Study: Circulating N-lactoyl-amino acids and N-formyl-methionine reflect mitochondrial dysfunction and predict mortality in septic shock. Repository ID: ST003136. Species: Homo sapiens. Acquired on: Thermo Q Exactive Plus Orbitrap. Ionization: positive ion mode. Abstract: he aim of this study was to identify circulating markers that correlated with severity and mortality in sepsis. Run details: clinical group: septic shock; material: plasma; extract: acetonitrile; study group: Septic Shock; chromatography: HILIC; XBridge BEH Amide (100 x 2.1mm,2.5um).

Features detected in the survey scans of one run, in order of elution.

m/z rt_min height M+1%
128.954 9.33 5.0e5 -
128.954 9.48 4.9e5 -
128.954 9.95 5.4e5 -
147.113 10.08 8.2e5 -
142.948 10.08 7.5e5 -
128.954 10.08 5.6e5 -
147.076 10.19 9.7e5 -
147.113 10.19 7.4e5 -
128.954 10.19 6.0e5 -
147.076 10.56 7.6e5 -
128.954 10.56 6.0e5 -
144.927 10.56 1.9e5 -
339.038 10.56 9.7e4 -
118.086 10.58 1.1e6 -
114.066 10.58 2.6e5 -
220.925 10.67 2.6e5 -
147.113 10.89 6.5e5 -
128.954 10.98 5.7e5 -
104.992 11.00 1.1e5 -
114.066 11.02 2.5e5 -
142.948 11.04 7.3e5 -
147.076 11.11 6.8e5 -
118.086 11.13 1.1e6 -
142.948 11.13 7.3e5 -
147.113 11.13 4.7e5 -
147.076 11.22 6.2e5 -
300.892 11.22 9.1e4 -
84.044 11.35 4.5e5 -
114.066 11.35 2.4e5 -
116.071 11.67 5.1e5 -
118.086 11.69 1.0e6 -
142.948 11.69 6.5e5 -
114.091 11.69 4.1e5 -
114.066 11.74 2.1e5 -
147.076 11.76 5.3e5 -
84.044 11.78 4.4e5 -
89.035 11.78 8.9e4 -
142.948 11.87 6.1e5 -
118.086 11.89 1.1e6 -
128.954 11.89 4.2e5 -
114.066 11.89 2.1e5 -
114.066 12.09 2.1e5 -
128.953 12.18 3.6e5 -
114.066 12.31 2.1e5 -
214.014 12.35 1.4e5 -
114.066 12.48 1.9e5 -
214.032 12.55 1.2e5 -
86.096 12.59 9.0e5 -
84.044 12.63 5.6e5 -
103.123 12.63 3.4e5 -
118.086 12.79 9.0e5 -
72.081 12.94 2.1e5 -
89.107 12.94 1.1e5 -
118.086 13.05 9.4e5 -
114.066 13.05 1.9e5 -
84.044 13.14 6.0e5 -
203.053 13.16 8.5e4 -
84.044 13.62 6.6e5 -
215.016 13.62 3.8e5 -
104.071 13.62 2.8e5 5
214.090 13.62 2.5e5 -
176.961 13.62 2.0e5 -
347.017 13.62 1.7e5 -
219.048 13.62 1.0e5 -
198.943 13.71 1.9e5 -
118.086 13.73 9.9e5 -
180.087 13.73 8.3e4 -
155.974 13.84 2.6e5 5
84.044 13.95 6.4e5 -
254.975 13.97 2.1e5 -
161.024 13.97 1.6e5 -
263.056 13.97 1.1e5 -
126.055 13.97 1.1e5 -
122.060 13.97 1.0e5 -
274.932 13.97 9.7e4 -
208.991 13.99 7.3e5 -
114.066 13.99 1.8e5 -
100.039 13.99 1.0e5 -
156.077 14.01 2.8e5 -
135.080 14.01 1.9e5 10
124.039 14.01 1.2e5 -
136.076 14.08 9.0e4 -
88.058 14.12 1.8e5 -
119.086 14.12 1.8e5 10
199.009 14.12 8.0e4 -
118.086 14.14 1.2e6 -
239.001 14.14 8.2e5 -
318.939 14.14 1.8e5 16
313.983 14.14 1.4e5 17
295.190 14.14 1.3e5 -
430.162 14.14 8.9e4 21
231.066 14.17 2.3e5 -
191.073 14.17 1.6e5 10
189.058 14.17 1.4e5 -
165.021 14.17 8.0e4 -
194.118 14.19 3.3e5 11
99.055 14.19 2.1e5 -
337.142 14.19 1.9e5 14
229.050 14.21 2.8e5 7
134.118 14.21 1.2e5 -
172.133 14.25 1.1e5 -
217.107 14.27 9.1e4 -
122.081 14.30 1.2e6 -
276.196 14.30 1.0e6 18
122.071 14.30 1.6e5 -
339.264 14.30 1.4e5 23
281.048 14.30 1.3e5 -
316.188 14.30 1.3e5 -
327.008 14.30 1.3e5 -
329.005 14.30 1.2e5 -
331.045 14.30 1.1e5 14
128.107 14.30 9.6e4 -
114.091 14.32 4.8e5 -
228.196 14.32 2.3e5 14
120.056 14.32 2.2e5 7
137.071 14.32 1.1e5 -
214.180 14.32 9.4e4 -
174.078 14.32 8.3e4 -
279.159 14.34 1.5e5 17
362.151 14.34 1.2e5 20
134.071 14.34 1.1e5 -
149.023 14.36 4.2e5 10
313.143 14.36 3.9e5 22
91.054 14.36 2.0e5 7
205.086 14.36 1.2e5 -
415.211 14.36 1.1e5 26
288.253 14.36 9.7e4 -
262.238 14.36 8.7e4 -
188.176 14.38 6.6e5 9
290.269 14.38 6.5e5 18
758.569 14.43 8.3e4 39
125.107 14.45 1.1e5 -
122.096 14.49 6.8e5 8
142.123 14.49 1.0e5 -
144.927 14.49 9.8e4 -
258.279 14.49 8.9e4 18
246.243 14.58 1.6e5 13
339.038 14.58 1.1e5 12
346.310 14.69 8.0e4 25
317.056 14.71 2.9e5 11
304.300 14.71 1.7e5 25
348.326 14.71 1.0e5 30
230.248 14.73 3.0e5 15
315.067 14.73 8.6e4 -
224.095 14.73 8.1e4 -
202.216 14.80 1.2e5 -
359.124 14.82 2.0e5 16
75.055 14.91 4.8e5 -
191.154 14.93 1.3e5 14
88.076 14.97 1.2e6 5
177.139 15.02 1.7e5 12
137.107 15.06 2.2e5 10
120.081 15.06 2.2e5 9
74.096 15.08 3.5e5 -
88.076 15.13 1.2e6 -
118.123 15.13 4.5e5 -
172.072 15.35 6.0e5 6
118.123 15.35 4.6e5 7
100.112 15.35 4.2e5 -
144.982 15.35 1.7e5 -
99.068 15.46 4.8e5 -
90.055 15.48 3.3e5 -
